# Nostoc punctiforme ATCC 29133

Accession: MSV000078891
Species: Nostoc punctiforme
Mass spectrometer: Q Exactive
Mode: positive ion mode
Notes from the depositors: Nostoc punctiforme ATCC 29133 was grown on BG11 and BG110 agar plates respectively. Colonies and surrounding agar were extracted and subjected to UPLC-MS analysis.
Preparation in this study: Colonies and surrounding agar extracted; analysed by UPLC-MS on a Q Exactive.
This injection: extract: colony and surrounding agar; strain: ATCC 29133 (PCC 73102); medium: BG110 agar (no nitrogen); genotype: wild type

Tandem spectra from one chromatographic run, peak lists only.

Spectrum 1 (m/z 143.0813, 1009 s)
ProductMz | norm. int.
----- | -----
58.066 | 32
59.061 | 193
60.045 | 126
84.045 | 79
85.040 | 621
100.076 | 300
101.071 | 999
102.067 | 32
102.075 | 44
121.966 | 60
143.081 | 82

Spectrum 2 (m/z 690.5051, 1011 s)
ProductMz | norm. int.
----- | -----
55.055 | 216
57.071 | 616
67.055 | 427
69.070 | 551
71.086 | 652
79.055 | 95
81.070 | 778
83.086 | 576
85.102 | 447
93.070 | 161
95.086 | 999
97.101 | 457
107.086 | 144
109.101 | 471
111.117 | 194
121.101 | 347
123.117 | 291
135.117 | 283
137.132 | 140
149.132 | 126
280.262 | 134
549.487 | 154

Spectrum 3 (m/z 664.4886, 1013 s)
ProductMz | norm. int.
----- | -----
55.055 | 97
57.071 | 823
67.055 | 282
69.071 | 292
71.086 | 799
81.070 | 666
83.086 | 378
85.102 | 553
95.086 | 999
97.101 | 255
109.101 | 434
111.117 | 109
123.117 | 201
137.132 | 91
211.205 | 104
254.248 | 141
383.139 | 178
439.202 | 354
440.204 | 113
495.264 | 383
496.268 | 185
523.472 | 132

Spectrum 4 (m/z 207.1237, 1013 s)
ProductMz | norm. int.
----- | -----
57.071 | 51
59.061 | 115
83.061 | 165
84.045 | 84
87.044 | 134
89.060 | 84
105.070 | 43
107.061 | 135
124.087 | 951
125.071 | 140
125.090 | 50
148.087 | 465
149.023 | 109
149.071 | 432
150.066 | 872
165.113 | 999
166.097 | 713
166.119 | 77
167.082 | 52
167.106 | 52
190.097 | 94
207.124 | 196

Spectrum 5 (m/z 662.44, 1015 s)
ProductMz | norm. int.
----- | -----
147.116 | 73
165.127 | 55
208.169 | 88
211.205 | 43
226.180 | 41
239.236 | 34
265.252 | 49
339.289 | 39
362.171 | 30
380.182 | 42
383.140 | 63
439.202 | 329
440.205 | 33
495.265 | 999
496.268 | 105
521.418 | 470
522.421 | 185
523.472 | 315
551.327 | 204

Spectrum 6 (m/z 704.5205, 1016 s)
ProductMz | norm. int.
----- | -----
55.055 | 182
57.071 | 600
67.055 | 457
69.070 | 538
71.086 | 579
81.070 | 784
83.086 | 635
85.102 | 419
93.070 | 165
95.086 | 999
97.101 | 330
107.086 | 133
109.101 | 461
111.117 | 112
121.101 | 280
123.117 | 188
135.117 | 258
137.132 | 103
149.132 | 129
184.073 | 270
294.278 | 138
563.502 | 144

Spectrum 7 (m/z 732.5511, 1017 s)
ProductMz | norm. int.
----- | -----
55.055 | 217
57.071 | 463
67.055 | 413
69.071 | 576
71.086 | 442
79.055 | 88
81.070 | 754
83.086 | 633
85.102 | 280
86.097 | 127
93.070 | 166
95.086 | 999
97.102 | 450
107.086 | 142
109.101 | 512
111.117 | 148
121.101 | 288
123.117 | 204
135.117 | 242
149.132 | 123
184.073 | 870
308.294 | 96

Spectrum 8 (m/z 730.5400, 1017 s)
ProductMz | norm. int.
----- | -----
151.148 | 49
163.148 | 55
184.073 | 399
233.226 | 48
247.242 | 48
251.237 | 58
265.252 | 168
294.278 | 83
308.294 | 60
325.273 | 61
339.289 | 68
589.518 | 999
590.521 | 443
591.533 | 380

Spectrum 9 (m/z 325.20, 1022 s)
ProductMz | norm. int.
----- | -----
69.070 | 38
81.070 | 36
83.086 | 43
95.086 | 46
97.101 | 54
98.984 | 238
105.070 | 46
109.101 | 40
115.039 | 34
135.116 | 32
181.049 | 45
209.117 | 874
210.120 | 121
237.111 | 999
238.115 | 160
251.127 | 34
269.137 | 86
282.278 | 32

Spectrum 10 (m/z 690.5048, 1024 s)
ProductMz | norm. int.
----- | -----
55.055 | 201
57.071 | 682
67.055 | 480
69.070 | 576
71.086 | 676
79.055 | 100
81.070 | 814
83.086 | 610
85.102 | 489
93.070 | 163
95.086 | 999
97.101 | 460
107.086 | 116
109.101 | 504
111.117 | 150
121.101 | 355
123.117 | 285
135.117 | 299
137.132 | 139
149.132 | 150
280.262 | 170
549.486 | 164

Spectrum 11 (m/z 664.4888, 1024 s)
ProductMz | norm. int.
----- | -----
55.055 | 85
57.071 | 886
67.055 | 315
69.070 | 363
71.086 | 828
73.029 | 96
81.070 | 657
83.086 | 338
85.102 | 537
95.086 | 999
97.101 | 256
109.101 | 444
111.117 | 124
123.117 | 233
137.132 | 106
254.247 | 121
383.140 | 218
439.202 | 461
440.206 | 183
495.264 | 461
496.267 | 177
523.471 | 111

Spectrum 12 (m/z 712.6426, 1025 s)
ProductMz | norm. int.
----- | -----
57.071 | 49
58.066 | 50
60.045 | 48
60.081 | 30
71.086 | 47
85.102 | 35
95.086 | 39
120.966 | 201
144.102 | 59
162.112 | 53
164.008 | 96
296.294 | 34
460.398 | 116
461.401 | 41
474.414 | 999
475.417 | 313
712.643 | 76

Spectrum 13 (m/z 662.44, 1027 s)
ProductMz | norm. int.
----- | -----
147.116 | 73
165.127 | 48
208.169 | 79
226.179 | 41
265.252 | 53
339.288 | 40
380.182 | 40
383.139 | 60
439.202 | 342
495.265 | 999
496.267 | 103
521.418 | 434
522.421 | 165
523.473 | 237
551.327 | 191

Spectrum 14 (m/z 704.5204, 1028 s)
ProductMz | norm. int.
----- | -----
55.055 | 183
57.071 | 578
67.055 | 417
69.070 | 529
71.086 | 578
81.070 | 719
83.086 | 603
85.102 | 405
93.070 | 177
95.086 | 999
97.101 | 361
107.086 | 134
109.101 | 477
111.117 | 107
121.101 | 246
123.117 | 191
135.117 | 264
137.132 | 99
149.132 | 116
184.073 | 261
294.278 | 142
563.501 | 140

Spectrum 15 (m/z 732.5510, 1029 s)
ProductMz | norm. int.
----- | -----
55.055 | 213
57.071 | 517
67.055 | 472
69.070 | 652
71.086 | 435
79.055 | 98
81.070 | 742
83.086 | 697
85.102 | 317
86.097 | 141
93.070 | 154
95.086 | 999
97.101 | 498
107.086 | 158
109.101 | 551
111.117 | 156
121.101 | 265
123.117 | 199
135.117 | 251
137.132 | 98
149.132 | 131
184.073 | 996

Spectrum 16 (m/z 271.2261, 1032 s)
ProductMz | norm. int.
----- | -----
55.055 | 65
57.071 | 117
67.055 | 280
69.070 | 345
71.086 | 50
81.070 | 508
83.086 | 248
85.065 | 35
95.086 | 999
96.089 | 77
97.101 | 127
105.070 | 48
109.101 | 460
110.105 | 38
111.117 | 51
123.117 | 191
137.132 | 81
151.148 | 41
181.086 | 43
207.210 | 50
230.139 | 48
232.068 | 38

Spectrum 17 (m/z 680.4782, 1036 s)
ProductMz | norm. int.
----- | -----
57.071 | 80
81.070 | 31
95.086 | 40
383.139 | 140
384.144 | 35
439.202 | 515
440.205 | 144
495.264 | 999
496.268 | 325
551.327 | 120
552.330 | 48

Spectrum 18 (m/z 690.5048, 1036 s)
ProductMz | norm. int.
----- | -----
55.055 | 213
57.071 | 706
67.055 | 493
69.070 | 584
71.086 | 708
81.070 | 870
83.086 | 742
85.102 | 504
93.070 | 187
95.086 | 999
97.101 | 454
107.086 | 171
109.101 | 531
111.117 | 179
121.101 | 393
123.117 | 281
135.117 | 323
137.132 | 160
149.132 | 116
237.221 | 106
280.262 | 188
549.486 | 175

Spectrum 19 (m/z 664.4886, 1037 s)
ProductMz | norm. int.
----- | -----
55.055 | 100
57.071 | 850
67.055 | 337
69.070 | 356
71.086 | 787
73.029 | 107
81.070 | 708
83.086 | 396
85.102 | 501
95.086 | 999
96.089 | 92
97.101 | 279
109.101 | 470
111.117 | 120
123.117 | 214
254.247 | 138
383.139 | 292
439.202 | 698
440.205 | 229
495.264 | 594
496.267 | 235
523.471 | 96

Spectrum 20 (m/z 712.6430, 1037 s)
ProductMz | norm. int.
----- | -----
57.071 | 45
58.066 | 49
60.045 | 43
71.086 | 47
81.070 | 30
85.102 | 36
95.086 | 39
120.966 | 164
144.102 | 60
162.112 | 49
164.008 | 84
296.294 | 35
460.398 | 127
461.402 | 45
474.414 | 999
475.417 | 302
712.642 | 73

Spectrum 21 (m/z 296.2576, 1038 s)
ProductMz | norm. int.
----- | -----
57.071 | 999
67.055 | 519
69.070 | 433
71.086 | 582
81.070 | 772
83.086 | 476
93.070 | 272
95.086 | 965
97.101 | 318
99.081 | 375
107.086 | 332
109.101 | 935
119.086 | 244
121.101 | 434
123.117 | 330
127.112 | 568
135.117 | 387
137.096 | 249
147.117 | 311
149.132 | 313
169.122 | 277
279.231 | 300

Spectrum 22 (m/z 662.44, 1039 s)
ProductMz | norm. int.
----- | -----
147.116 | 60
165.127 | 46
208.169 | 68
226.179 | 32
265.252 | 41
380.182 | 30
383.140 | 60
439.202 | 334
440.206 | 31
495.265 | 999
496.268 | 112
521.418 | 349
522.421 | 140
523.472 | 178
551.327 | 192

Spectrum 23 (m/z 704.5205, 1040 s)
ProductMz | norm. int.
----- | -----
55.055 | 161
57.071 | 638
67.055 | 401
69.070 | 611
71.086 | 620
81.070 | 756
83.086 | 635
85.102 | 468
93.070 | 158
95.086 | 999
97.101 | 364
107.086 | 160
109.101 | 461
111.117 | 107
121.101 | 270
123.117 | 205
135.117 | 245
137.132 | 99
149.132 | 126
184.073 | 249
294.279 | 147
563.502 | 153

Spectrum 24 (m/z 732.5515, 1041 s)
ProductMz | norm. int.
----- | -----
55.055 | 225
57.071 | 462
67.055 | 460
69.071 | 615
71.086 | 464
79.055 | 103
81.070 | 712
83.086 | 614
85.102 | 323
86.097 | 111
93.070 | 165
95.086 | 999
96.089 | 99
97.101 | 494
107.086 | 157
109.101 | 540
111.117 | 158
121.101 | 274
123.117 | 169
135.117 | 244
149.132 | 131
184.073 | 880

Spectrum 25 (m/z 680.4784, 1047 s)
ProductMz | norm. int.
----- | -----
57.071 | 67
383.140 | 134
439.202 | 532
440.205 | 138
495.265 | 999
496.268 | 319
551.328 | 111
552.330 | 46

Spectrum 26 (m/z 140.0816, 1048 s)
ProductMz | norm. int.
----- | -----
56.050 | 38
58.029 | 58
58.066 | 30
59.061 | 45
95.086 | 33
97.076 | 60
98.072 | 222
98.984 | 226
99.056 | 97
99.092 | 52
100.076 | 999
122.071 | 108
138.102 | 142
140.081 | 215

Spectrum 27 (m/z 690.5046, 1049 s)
ProductMz | norm. int.
----- | -----
55.055 | 210
57.071 | 756
67.055 | 488
69.070 | 662
71.086 | 720
81.070 | 882
83.086 | 716
85.102 | 470
93.070 | 170
95.086 | 999
97.101 | 497
107.086 | 141
109.101 | 480
111.117 | 192
121.101 | 395
123.117 | 325
135.117 | 332
137.133 | 143
149.132 | 139
237.221 | 110
280.263 | 169
549.485 | 165

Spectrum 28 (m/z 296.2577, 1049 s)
ProductMz | norm. int.
----- | -----
57.071 | 578
67.055 | 394
69.070 | 296
71.086 | 999
81.070 | 711
83.086 | 340
93.070 | 227
95.086 | 636
97.101 | 255
99.081 | 337
107.086 | 240
109.101 | 426
121.101 | 439
123.117 | 292
135.117 | 217
139.112 | 152
141.127 | 481
147.117 | 178
149.132 | 190
163.148 | 242
183.138 | 245
279.229 | 140

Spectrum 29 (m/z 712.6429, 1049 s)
ProductMz | norm. int.
----- | -----
57.071 | 47
58.066 | 46
60.045 | 52
71.086 | 44
85.102 | 30
95.086 | 35
120.966 | 134
144.102 | 55
162.112 | 51
164.008 | 67
296.294 | 41
460.399 | 116
461.401 | 36
474.414 | 999
475.418 | 304
712.642 | 81

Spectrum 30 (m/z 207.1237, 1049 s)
ProductMz | norm. int.
----- | -----
59.061 | 49
67.055 | 59
81.070 | 104
83.061 | 178
84.045 | 73
87.044 | 63
89.060 | 66
95.086 | 147
107.060 | 48
109.101 | 81
124.087 | 859
125.071 | 98
125.090 | 51
148.087 | 389
149.024 | 67
149.071 | 347
150.066 | 758
165.113 | 999
166.097 | 618
166.119 | 75
190.097 | 65
207.124 | 180

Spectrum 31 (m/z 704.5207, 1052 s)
ProductMz | norm. int.
----- | -----
55.055 | 189
57.071 | 668
67.055 | 427
69.071 | 579
71.086 | 665
81.070 | 808
83.086 | 686
85.102 | 443
93.070 | 193
95.086 | 999
97.102 | 377
107.086 | 166
109.101 | 495
111.117 | 115
121.101 | 291
123.117 | 200
135.117 | 276
137.132 | 111
149.132 | 126
184.073 | 277
294.279 | 154
563.502 | 145

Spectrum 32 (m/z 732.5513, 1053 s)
ProductMz | norm. int.
----- | -----
55.055 | 233
57.071 | 467
67.055 | 413
69.071 | 623
71.086 | 458
81.070 | 794
83.086 | 657
85.102 | 341
86.097 | 108
93.070 | 177
95.086 | 999
96.089 | 104
97.102 | 522
107.086 | 144
109.101 | 524
111.117 | 173
121.101 | 311
123.117 | 223
135.117 | 253
137.132 | 98
149.132 | 130
184.073 | 832

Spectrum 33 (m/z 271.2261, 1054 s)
ProductMz | norm. int.
----- | -----
55.055 | 143
57.071 | 195
67.055 | 361
69.071 | 621
71.050 | 120
71.086 | 484
81.070 | 640
83.086 | 439
85.065 | 239
93.070 | 95
95.086 | 999
97.102 | 385
99.081 | 589
107.086 | 108
109.101 | 512
111.117 | 143
121.101 | 248
123.117 | 257
133.101 | 130
135.117 | 117
137.132 | 156
232.070 | 100

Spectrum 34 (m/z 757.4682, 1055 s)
ProductMz | norm. int.
----- | -----
67.055 | 30
69.071 | 41
81.070 | 35
83.086 | 34
86.097 | 121
95.086 | 48
125.000 | 47
184.073 | 999
757.469 | 399

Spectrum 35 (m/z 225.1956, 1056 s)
ProductMz | norm. int.
----- | -----
59.061 | 56
67.055 | 87
69.071 | 94
81.070 | 124
83.086 | 64
95.060 | 31
95.086 | 216
109.101 | 87
124.087 | 182
125.071 | 328
155.974 | 75
167.081 | 37
177.956 | 58
207.185 | 999
208.189 | 160
225.196 | 324

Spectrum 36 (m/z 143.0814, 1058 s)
ProductMz | norm. int.
----- | -----
58.066 | 35
59.061 | 266
60.045 | 138
84.045 | 84
85.040 | 532
100.051 | 35
100.076 | 262
100.086 | 51
101.071 | 999
102.067 | 39
102.075 | 46
121.966 | 103
143.081 | 77

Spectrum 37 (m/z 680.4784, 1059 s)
ProductMz | norm. int.
----- | -----
57.071 | 69
383.140 | 129
439.202 | 514
440.205 | 142
495.264 | 999
496.268 | 331
551.327 | 105
552.331 | 37

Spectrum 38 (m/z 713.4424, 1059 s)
ProductMz | norm. int.
----- | -----
57.071 | 48
58.066 | 50
60.045 | 66
60.081 | 32
71.086 | 45
85.102 | 35
95.086 | 30
120.966 | 118
144.102 | 71
162.112 | 56
164.008 | 50
278.284 | 31
296.294 | 44
460.398 | 96
461.402 | 46
474.414 | 999
475.417 | 364
476.420 | 57
713.443 | 515

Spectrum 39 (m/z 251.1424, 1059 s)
ProductMz | norm. int.
----- | -----
57.071 | 86
79.055 | 246
81.070 | 432
91.055 | 323
95.086 | 108
98.984 | 102
105.070 | 999
124.087 | 155
129.070 | 157
131.049 | 193
131.086 | 109
145.065 | 145
145.101 | 95
146.072 | 247
150.066 | 100
166.097 | 182
168.076 | 225
179.106 | 130
205.101 | 80
209.153 | 170
233.132 | 141
251.145 | 83

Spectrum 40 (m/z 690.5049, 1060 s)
ProductMz | norm. int.
----- | -----
55.055 | 190
57.071 | 705
67.055 | 430
69.070 | 583
71.086 | 670
81.070 | 713
83.086 | 607
85.102 | 479
93.070 | 158
95.086 | 999
97.101 | 425
107.086 | 114
109.101 | 473
111.117 | 129
121.101 | 331
123.117 | 246
135.117 | 268
137.132 | 142
149.132 | 102
237.220 | 111
280.263 | 150
549.486 | 162

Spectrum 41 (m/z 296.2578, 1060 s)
ProductMz | norm. int.
----- | -----
57.071 | 612
67.055 | 539
69.070 | 695
71.086 | 488
81.070 | 936
83.086 | 642
85.102 | 271
93.070 | 437
95.086 | 999
97.065 | 243
97.101 | 536
107.086 | 536
109.101 | 729
121.101 | 564
123.117 | 358
125.096 | 280
135.116 | 572
137.132 | 193
149.132 | 377
153.127 | 340
163.148 | 253
221.116 | 205

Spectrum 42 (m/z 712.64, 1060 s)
ProductMz | norm. int.
----- | -----
164.008 | 47
296.294 | 49
460.398 | 118
461.401 | 41
474.414 | 999
475.417 | 307
549.486 | 56
571.468 | 39
712.643 | 533

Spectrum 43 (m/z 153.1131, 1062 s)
ProductMz | norm. int.
----- | -----
68.050 | 169
69.045 | 149
70.066 | 360
72.081 | 141
83.061 | 237
85.076 | 156
88.005 | 161
89.060 | 339
95.061 | 256
109.076 | 411
110.071 | 813
111.055 | 184
111.067 | 157
111.080 | 280
111.092 | 538
112.051 | 222
112.087 | 999
124.087 | 328
136.087 | 330
151.086 | 198
151.097 | 309
153.113 | 982

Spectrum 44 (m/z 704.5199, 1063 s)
ProductMz | norm. int.
----- | -----
55.055 | 192
57.071 | 597
67.055 | 404
69.071 | 557
71.086 | 610
81.070 | 725
83.086 | 642
85.102 | 425
93.070 | 162
95.086 | 999
97.101 | 328
107.086 | 151
109.101 | 510
111.117 | 109
121.101 | 273
123.117 | 187
135.117 | 245
137.132 | 109
149.132 | 105
184.073 | 218
294.279 | 148
563.503 | 144

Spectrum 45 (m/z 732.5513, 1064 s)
ProductMz | norm. int.
----- | -----
55.055 | 236
57.071 | 536
67.055 | 480
69.070 | 630
71.086 | 488
79.055 | 106
81.070 | 737
83.086 | 654
85.102 | 333
93.070 | 173
95.086 | 999
97.101 | 476
107.086 | 149
109.101 | 524
111.117 | 167
121.101 | 273
123.117 | 188
135.117 | 258
149.132 | 115
184.073 | 767
308.294 | 103
591.534 | 92

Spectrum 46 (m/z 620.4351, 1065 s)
ProductMz | norm. int.
----- | -----
57.071 | 513
73.029 | 67
87.044 | 144
89.060 | 999
90.063 | 43
107.070 | 34
121.065 | 272
133.086 | 387
147.080 | 140
149.096 | 52
165.091 | 116
177.112 | 44
233.189 | 322
234.193 | 43
277.215 | 211
278.219 | 30

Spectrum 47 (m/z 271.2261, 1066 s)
ProductMz | norm. int.
----- | -----
55.055 | 104
57.071 | 999
67.055 | 292
69.071 | 438
81.070 | 557
83.086 | 382
85.102 | 116
93.070 | 107
95.086 | 839
97.102 | 288
105.034 | 95
107.086 | 111
109.101 | 648
111.117 | 101
113.096 | 119
119.086 | 95
121.101 | 114
123.117 | 254
127.112 | 718
133.101 | 99
147.117 | 95
217.194 | 95

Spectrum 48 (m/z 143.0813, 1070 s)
ProductMz | norm. int.
----- | -----
58.066 | 40
59.061 | 269
60.045 | 145
84.045 | 101
85.040 | 469
100.051 | 41
100.076 | 286
100.087 | 70
101.071 | 999
102.067 | 37
102.075 | 54
121.966 | 122
143.081 | 72

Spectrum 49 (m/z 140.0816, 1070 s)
ProductMz | norm. int.
----- | -----
56.050 | 76
58.029 | 101
58.066 | 57
59.061 | 67
70.066 | 51
81.045 | 38
82.066 | 38
83.061 | 48
95.061 | 60
97.076 | 124
98.072 | 429
98.097 | 39
98.984 | 151
99.056 | 181
99.092 | 75
100.076 | 999
121.076 | 43
122.071 | 199
123.092 | 43
138.066 | 39
138.102 | 222
140.081 | 338

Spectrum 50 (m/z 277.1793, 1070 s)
ProductMz | norm. int.
----- | -----
57.071 | 99
149.023 | 148
179.106 | 72
235.169 | 999
236.172 | 181
277.179 | 351

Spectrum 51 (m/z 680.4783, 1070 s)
ProductMz | norm. int.
----- | -----
57.071 | 67
383.140 | 130
384.142 | 30
439.202 | 550
440.205 | 141
495.264 | 999
496.268 | 330
551.327 | 118
552.330 | 48

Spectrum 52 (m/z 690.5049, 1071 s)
ProductMz | norm. int.
----- | -----
55.055 | 207
57.071 | 673
67.055 | 458
69.070 | 616
71.086 | 693
81.070 | 803
83.086 | 686
85.102 | 472
93.070 | 187
95.086 | 999
97.101 | 481
107.086 | 165
109.101 | 533
111.117 | 189
121.101 | 357
123.117 | 283
135.117 | 270
137.132 | 152
149.132 | 119
237.221 | 123
280.263 | 172
549.488 | 166

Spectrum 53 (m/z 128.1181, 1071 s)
ProductMz | norm. int.
----- | -----
58.066 | 83
59.061 | 442
60.045 | 114
68.050 | 143
69.071 | 59
70.066 | 622
82.065 | 56
83.061 | 122
84.056 | 79
84.081 | 164
85.040 | 521
85.076 | 568
86.061 | 93
87.056 | 481
87.092 | 86
88.076 | 91
109.076 | 124
111.092 | 999
112.095 | 71
126.066 | 353
126.103 | 225
128.118 | 185

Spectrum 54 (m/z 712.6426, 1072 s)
ProductMz | norm. int.
----- | -----
57.071 | 41
58.066 | 40
60.045 | 72
71.086 | 42
95.086 | 33
120.966 | 100
144.102 | 61
162.112 | 41
164.008 | 64
278.284 | 39
296.294 | 58
460.398 | 121
461.401 | 42
474.414 | 999
475.417 | 282
712.643 | 72

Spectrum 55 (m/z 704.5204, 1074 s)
ProductMz | norm. int.
----- | -----
55.055 | 200
57.071 | 631
67.055 | 415
69.070 | 608
71.086 | 601
79.055 | 103
81.070 | 740
83.086 | 617
85.102 | 450
93.070 | 188
95.086 | 999
97.101 | 364
107.086 | 149
109.101 | 495
111.117 | 119
121.101 | 294
123.117 | 204
135.117 | 254
149.132 | 109
184.073 | 236
294.278 | 134
563.502 | 152

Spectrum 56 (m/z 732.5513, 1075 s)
ProductMz | norm. int.
----- | -----
55.055 | 234
57.071 | 448
67.055 | 411
69.070 | 616
71.086 | 419
79.055 | 97
81.070 | 729
83.086 | 605
85.102 | 338
93.070 | 169
95.086 | 999
96.089 | 89
97.101 | 474
107.086 | 145
109.101 | 502
111.117 | 153
121.101 | 280
123.117 | 177
135.117 | 254
149.132 | 123
184.073 | 622
308.294 | 85

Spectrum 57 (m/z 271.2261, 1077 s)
ProductMz | norm. int.
----- | -----
55.055 | 120
57.071 | 326
67.055 | 302
69.070 | 531
71.086 | 232
81.070 | 660
83.086 | 416
93.070 | 126
95.086 | 999
97.101 | 321
107.086 | 126
109.101 | 594
111.117 | 149
121.101 | 156
123.117 | 294
124.087 | 169
135.117 | 142
137.132 | 134
148.086 | 146
230.140 | 224
231.122 | 178
232.068 | 163

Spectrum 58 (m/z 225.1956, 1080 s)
ProductMz | norm. int.
----- | -----
59.061 | 51
67.055 | 35
69.071 | 54
81.070 | 43
83.086 | 40
95.061 | 36
95.086 | 80
105.034 | 105
109.101 | 46
124.087 | 162
125.071 | 289
155.974 | 72
177.956 | 53
207.185 | 999
208.189 | 149
225.196 | 306

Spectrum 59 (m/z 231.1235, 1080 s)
ProductMz | norm. int.
----- | -----
82.066 | 50
83.061 | 60
84.045 | 20
101.060 | 40
107.061 | 152
109.076 | 17
111.044 | 53
124.087 | 61
125.071 | 61
129.055 | 91
147.065 | 56
148.087 | 242
149.071 | 109
149.082 | 32
150.066 | 189
150.102 | 16
173.071 | 17
174.127 | 22
189.113 | 68
190.096 | 90
229.141 | 18
231.123 | 999

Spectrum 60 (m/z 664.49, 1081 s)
ProductMz | norm. int.
----- | -----
211.205 | 35
383.140 | 91
439.202 | 394
440.205 | 129
495.265 | 999
496.268 | 402
497.271 | 70
521.419 | 64
522.422 | 48
523.473 | 211
524.475 | 87
551.328 | 177
552.331 | 89
662.643 | 37

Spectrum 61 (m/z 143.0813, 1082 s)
ProductMz | norm. int.
----- | -----
56.050 | 33
58.066 | 43
59.061 | 289
60.045 | 148
83.061 | 41
84.045 | 101
85.040 | 455
99.056 | 37
100.051 | 47
100.076 | 297
100.087 | 78
101.071 | 999
102.067 | 44
102.075 | 48
121.966 | 157
143.081 | 77

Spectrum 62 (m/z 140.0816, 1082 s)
ProductMz | norm. int.
----- | -----
56.050 | 100
57.045 | 41
58.029 | 146
58.066 | 62
59.061 | 74
70.066 | 63
82.066 | 48
83.061 | 46
94.065 | 42
95.061 | 86
97.076 | 152
98.072 | 518
98.097 | 47
98.985 | 117
99.056 | 227
99.092 | 102
100.076 | 999
121.076 | 46
122.071 | 256
123.091 | 47
138.102 | 224
140.081 | 407

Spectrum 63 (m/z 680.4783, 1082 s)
ProductMz | norm. int.
----- | -----
57.071 | 53
383.140 | 139
439.202 | 528
440.205 | 147
495.264 | 999
496.268 | 325
551.327 | 115
552.330 | 48
